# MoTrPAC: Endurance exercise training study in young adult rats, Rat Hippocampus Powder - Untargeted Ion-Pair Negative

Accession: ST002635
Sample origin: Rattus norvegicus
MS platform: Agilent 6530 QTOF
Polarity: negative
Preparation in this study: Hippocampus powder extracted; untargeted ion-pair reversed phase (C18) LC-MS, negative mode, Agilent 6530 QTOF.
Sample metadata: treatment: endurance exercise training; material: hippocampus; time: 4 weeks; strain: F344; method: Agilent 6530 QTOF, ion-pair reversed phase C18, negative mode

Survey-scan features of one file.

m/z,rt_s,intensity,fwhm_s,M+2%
1100.112,886,1.8e3,4,-
823.616,886,1.6e3,11,-
495.300,886,1.6e3,10,-
558.295,886,1.5e3,16,-
641.255,886,1.5e3,6,-
1166.696,886,1.5e3,11,-
727.642,886,1.3e3,11,-
526.313,886,1.3e3,6,-
485.280,886,1.2e3,11,-
728.644,886,1.1e3,7,-
701.237,888,4.0e3,6,-
410.206,889,4.1e3,5,-
616.205,889,2.9e3,5,-
810.539,889,2.0e3,12,-
731.568,889,1.9e3,12,-
822.551,889,1.8e3,12,-
558.388,889,1.7e3,4,-
576.334,889,1.7e3,12,-
574.125,889,1.6e3,10,-
558.252,889,1.6e3,11,-
491.287,889,1.6e3,12,-
613.230,889,1.4e3,4,-
475.292,889,1.4e3,12,-
785.439,889,1.3e3,4,-
132.914,889,1.3e3,9,-
1005.928,889,1.2e3,12,-
541.273,889,1.2e3,6,-
389.971,889,1.2e3,12,-
658.369,890,4.3e3,7,-
494.260,890,3.7e3,12,-
607.241,890,3.1e3,9,-
557.342,890,2.6e3,6,-
651.328,890,2.6e3,8,-
673.307,890,2.6e3,9,-
489.154,890,2.4e3,8,-
843.249,890,2.4e3,7,-
928.220,890,1.6e3,8,-
958.361,890,1.6e3,10,-
857.398,890,1.4e3,5,-
751.017,890,1.3e3,9,-
474.944,890,1.2e3,12,-
571.150,890,1.2e3,7,-
496.276,891,4.6e3,12,22
507.234,891,4.0e3,6,-
582.239,891,3.9e3,11,-
919.957,891,3.3e3,10,-
130.934,891,2.9e3,12,-
826.407,891,2.4e3,10,-
688.231,891,2.3e3,11,-
493.301,891,2.3e3,14,-
667.574,891,2.1e3,12,-
953.424,891,2.0e3,11,-
721.358,891,2.0e3,5,-
492.128,891,1.9e3,9,-
468.993,891,1.9e3,12,-
1025.486,891,1.4e3,11,-
743.340,891,1.3e3,4,-
1038.393,891,1.3e3,11,-
818.437,891,1.2e3,6,-
1156.437,891,1.2e3,8,-
1037.935,891,1.1e3,10,-
552.290,892,4.6e3,10,-
297.131,892,2.6e3,12,-
848.386,892,1.9e3,6,-
378.129,892,1.8e3,4,-
1010.067,892,1.6e3,10,-
592.208,892,1.5e3,4,-
928.017,892,1.4e3,5,-
933.360,892,1.4e3,6,-
399.293,892,1.3e3,11,-
486.839,892,1.2e3,12,-
750.016,893,4.5e3,10,-
834.987,893,3.9e3,10,-
570.287,893,2.7e3,20,-
496.106,893,2.4e3,9,-
1089.908,893,2.3e3,10,-
408.159,893,1.9e3,7,-
412.133,893,1.6e3,8,-
1174.871,893,1.5e3,11,-
328.167,893,1.5e3,10,-
652.330,893,1.5e3,7,-
316.898,893,1.4e3,12,-
674.309,893,1.4e3,8,-
1098.163,893,1.4e3,8,-
663.262,893,1.2e3,8,-
861.182,893,1.2e3,6,-
994.276,894,2.5e3,6,-
1004.929,894,2.3e3,11,-
495.262,894,1.9e3,11,-
666.047,894,1.8e3,9,-
758.279,894,1.6e3,10,-
112.977,894,1.6e3,12,-
1081.638,894,1.5e3,12,-
468.249,894,1.2e3,12,-
1013.191,894,1.2e3,9,-
920.960,894,1.2e3,11,-
850.405,895,4.9e3,10,31
872.387,895,4.1e3,10,-
957.357,895,2.1e3,10,-
996.665,895,2.1e3,12,-
1042.330,895,1.7e3,10,-
977.419,895,1.3e3,6,-
141.007,895,1.3e3,7,-
621.259,895,1.3e3,9,-
377.162,895,1.1e3,9,-
552.231,896,3.4e3,6,-
949.093,896,3.2e3,12,-
691.207,896,3.0e3,11,-
1049.482,896,2.7e3,5,-
1034.066,896,2.6e3,11,-
892.449,896,2.6e3,10,-
1071.466,896,2.2e3,5,-
1119.037,896,2.2e3,11,-
1091.528,896,2.1e3,6,-
435.178,896,1.9e3,6,-
303.211,896,1.8e3,5,-
969.158,896,1.7e3,8,-
611.219,896,1.7e3,6,-
594.259,896,1.5e3,5,-
597.260,897,4.6e3,6,-
714.243,897,3.7e3,7,-
884.188,897,2.2e3,6,-
568.218,897,2.1e3,4,-
383.263,897,2.1e3,5,-
799.217,897,2.1e3,14,-
711.271,897,2.0e3,11,-
708.298,897,1.6e3,12,-
1054.128,897,1.5e3,6,-
1026.492,897,1.2e3,11,-
701.300,897,1.1e3,6,-
670.183,898,4.5e3,11,-
1067.530,898,3.7e3,7,-
656.218,898,3.5e3,4,-
755.154,898,3.1e3,11,-
1043.533,898,2.4e3,4,-
446.255,898,2.1e3,5,-
1074.237,898,1.6e3,5,-
925.097,898,1.6e3,10,-
1152.501,898,1.6e3,10,-
471.968,898,1.6e3,12,-
1047.467,898,1.4e3,10,-
231.926,898,1.3e3,12,-
1172.563,898,1.3e3,5,-
568.308,898,1.2e3,10,-
667.210,898,1.1e3,11,-
548.278,898,1.1e3,5,-
684.298,899,4.1e3,6,-
687.274,899,3.7e3,5,-
604.307,899,3.3e3,5,-
143.981,899,1.7e3,9,-
664.239,899,1.7e3,11,-
797.361,899,1.4e3,5,-
823.552,899,1.4e3,12,-
608.280,899,1.4e3,11,-
727.538,899,1.2e3,12,-
582.279,901,2.1e3,4,-
494.298,902,3.6e3,132,-
582.323,902,2.0e3,7,-
882.536,902,1.5e3,6,-
491.319,902,1.1e3,7,-
578.347,903,4.7e3,5,-
679.246,903,3.9e3,5,-
362.237,903,3.1e3,5,-
493.337,903,2.1e3,5,-
667.623,903,1.9e3,5,-
934.178,903,1.8e3,5,-
1019.155,903,1.7e3,5,-
836.253,903,1.6e3,4,-
666.300,903,1.5e3,4,-
349.207,903,1.2e3,4,-
337.206,904,3.7e3,5,-
741.809,904,3.6e3,5,-
594.133,904,2.9e3,5,-
389.309,904,2.8e3,5,-
679.110,904,2.5e3,5,-
767.262,904,2.4e3,5,-
849.066,904,2.3e3,5,-
764.088,904,2.3e3,5,-
421.203,904,2.2e3,7,-
934.042,904,1.7e3,5,-
822.613,904,1.5e3,5,-
312.172,904,1.5e3,5,-
472.005,904,1.5e3,5,-
316.921,904,1.5e3,5,-
653.231,904,1.4e3,4,-
852.239,904,1.3e3,4,-
937.216,904,1.2e3,4,-
738.205,904,1.2e3,4,-
1019.020,904,1.2e3,5,-
59.015,905,4.5e3,5,-
826.787,905,4.1e3,5,-
682.285,905,3.6e3,6,-
911.766,905,3.2e3,5,-
656.832,905,3.1e3,5,-
730.622,905,2.7e3,5,-
1081.719,905,2.6e3,5,-
1166.696,905,2.4e3,5,-
647.320,905,2.2e3,8,-
130.944,905,2.0e3,5,-
810.600,905,1.9e3,5,-
575.374,905,1.8e3,5,-
671.353,905,1.8e3,5,-
475.330,905,1.5e3,5,-
387.027,905,1.5e3,5,-
797.421,905,1.4e3,5,-
474.979,905,1.4e3,5,-
1038.015,905,1.2e3,5,-
565.279,905,1.1e3,4,-
629.275,908,1.3e3,6,-
646.326,909,1.6e3,14,-
826.787,911,3.3e3,6,-
1166.696,911,2.7e3,6,-
741.397,911,2.4e3,4,-
646.369,911,2.1e3,5,-
401.899,911,1.8e3,5,-
779.410,911,1.6e3,8,-
475.327,911,1.5e3,8,-
594.133,911,1.4e3,4,-
573.311,911,1.3e3,9,-
389.309,912,3.4e3,26,-
432.216,912,3.2e3,7,-
743.409,912,3.0e3,6,-
297.153,912,2.9e3,9,-
496.313,912,2.9e3,8,-
570.331,912,2.1e3,15,-
425.258,912,2.0e3,9,-
575.373,912,1.7e3,99,-
486.877,912,1.6e3,6,-
706.390,912,1.5e3,6,-
734.420,912,1.3e3,12,-
924.372,913,4.2e3,6,-
801.233,913,2.2e3,6,-
130.945,913,2.0e3,6,-
709.369,913,1.4e3,6,-
776.427,913,1.4e3,6,-
1093.203,914,3.7e3,5,-
526.297,914,3.7e3,7,-
716.256,914,3.3e3,5,-
1008.225,914,3.3e3,5,-
527.337,914,3.2e3,7,-
1104.682,914,2.9e3,4,-
1178.179,914,2.3e3,5,-
469.285,914,2.0e3,7,-
886.211,914,1.8e3,8,-
602.355,914,1.5e3,7,-
760.429,914,1.5e3,10,-
205.084,914,1.4e3,4,-
758.350,914,1.4e3,6,-
903.182,914,1.4e3,5,-
493.338,914,1.3e3,11,-
818.204,914,1.3e3,5,-
656.374,914,1.2e3,8,-
566.501,914,1.2e3,7,-
566.346,914,1.2e3,6,-
673.369,915,5.0e3,7,-
481.330,915,3.2e3,5,-
568.327,915,2.7e3,7,-
458.350,915,2.6e3,7,-
543.327,915,2.0e3,7,-
720.403,915,1.9e3,10,-
666.347,915,1.9e3,5,-
723.382,915,1.8e3,10,-
667.624,915,1.7e3,22,-
750.318,915,1.3e3,5,-
769.428,915,1.2e3,12,-
631.335,915,1.2e3,9,-
526.459,915,1.1e3,9,-
684.409,916,4.6e3,7,-
670.394,916,4.6e3,6,18
622.235,916,2.7e3,6,-
707.210,916,2.4e3,5,-
792.187,916,1.5e3,8,-
769.419,916,1.2e3,9,-
506.325,916,1.2e3,7,-
513.311,916,1.1e3,4,-
534.282,917,3.1e3,7,-
528.474,917,3.0e3,11,-
613.288,917,2.8e3,6,-
1032.589,917,2.6e3,6,-
1023.645,917,2.4e3,6,36
1019.651,917,2.2e3,7,-
1076.696,917,1.7e3,5,-
652.383,917,1.7e3,10,-
1026.319,917,1.6e3,9,-
554.009,917,1.4e3,12,-
1126.615,917,1.3e3,10,-
1117.565,917,1.2e3,7,-
891.283,917,1.2e3,7,-
1160.672,917,1.2e3,12,-
1041.632,917,1.1e3,12,-
718.354,918,4.4e3,9,-
540.335,918,2.7e3,9,-
809.278,918,2.5e3,10,-
803.329,918,2.2e3,8,-
312.175,918,2.2e3,13,-
605.478,918,1.8e3,6,-
970.135,918,1.6e3,4,-
807.507,918,1.5e3,7,-
472.238,918,1.4e3,5,-
820.515,918,1.4e3,14,-
724.384,918,1.2e3,18,-
721.328,919,4.9e3,9,-
724.301,919,4.9e3,9,-
1134.655,919,4.1e3,7,24
227.202,919,3.8e3,6,-
950.385,919,3.6e3,6,18
1131.680,919,2.9e3,6,-
309.205,919,1.5e3,7,-
894.259,919,1.3e3,11,-
143.992,920,3.5e3,15,-
806.304,920,2.6e3,8,-
441.205,920,2.1e3,6,-
806.500,920,1.7e3,9,-
141.017,920,1.6e3,15,-
530.305,920,1.4e3,6,-
624.318,920,1.3e3,6,-
805.426,920,1.3e3,12,-
800.356,920,1.3e3,8,-
982.674,920,1.2e3,9,-
625.320,920,1.2e3,8,-
594.341,920,1.1e3,8,-
1030.353,921,4.7e3,9,22
1045.666,921,3.1e3,8,32
1067.649,921,2.4e3,6,-
551.335,921,2.3e3,5,-
484.365,921,2.2e3,7,-
1152.628,921,1.6e3,6,-
569.340,921,1.5e3,9,-
742.272,921,1.4e3,11,-
827.249,921,1.4e3,10,-
485.369,921,1.3e3,6,-
487.340,921,1.1e3,9,-
699.385,922,2.1e3,7,-
664.379,922,2.0e3,16,-
1052.336,922,1.7e3,12,-
506.291,922,1.4e3,9,-
608.357,922,1.3e3,8,-
679.400,922,1.1e3,15,-
321.210,922,1.1e3,8,-
572.316,923,3.7e3,10,-
1058.603,923,1.9e3,7,-
421.238,923,1.9e3,6,-
696.402,923,1.8e3,7,-
818.206,923,1.5e3,9,-
1143.584,923,1.4e3,7,-
912.223,923,1.2e3,8,-
713.397,923,1.2e3,10,-
358.242,923,1.1e3,4,-
1075.694,924,3.0e3,6,-
733.227,924,2.2e3,10,-
683.390,924,1.7e3,5,-
648.249,925,3.3e3,8,-
560.298,925,3.3e3,5,-
999.642,925,2.6e3,6,26
750.320,925,2.2e3,7,-
1101.711,925,1.7e3,4,-
1084.619,925,1.6e3,7,-
395.250,925,1.6e3,9,-
610.315,925,1.6e3,6,-
744.368,925,1.6e3,12,-
435.252,925,1.5e3,8,-
903.182,925,1.5e3,7,-
748.554,925,1.2e3,9,-
571.335,925,1.1e3,12,-
1073.135,925,1.1e3,7,-
1189.663,926,3.8e3,7,20
729.385,926,3.4e3,8,-
747.343,926,2.4e3,7,27
667.358,926,2.4e3,10,-
630.376,926,2.0e3,8,-
566.352,926,1.8e3,8,-
746.421,926,1.1e3,17,-
1178.179,927,4.1e3,10,-
633.352,927,3.2e3,8,-
552.336,927,2.4e3,9,-
506.324,927,1.9e3,6,-
821.433,927,1.6e3,7,-
928.485,927,1.4e3,12,-
690.394,927,1.4e3,12,-
457.401,927,1.2e3,5,-
471.263,927,1.1e3,22,-
1093.201,928,5.0e3,9,17
822.566,928,4.3e3,4,-
511.304,928,3.6e3,7,-
491.240,928,2.8e3,5,-
678.455,928,2.6e3,4,-
822.603,928,2.4e3,8,-
497.189,928,1.9e3,5,-
933.556,928,1.4e3,5,-
494.215,929,3.3e3,7,-
677.455,929,2.8e3,5,-
655.471,929,2.5e3,5,-
335.221,929,1.8e3,6,-
439.275,929,1.7e3,4,-
984.150,929,1.6e3,8,-
727.591,929,1.6e3,56,-
338.195,929,1.5e3,8,-
576.218,929,1.4e3,5,-
509.146,929,1.1e3,5,-
253.217,930,3.3e3,5,-
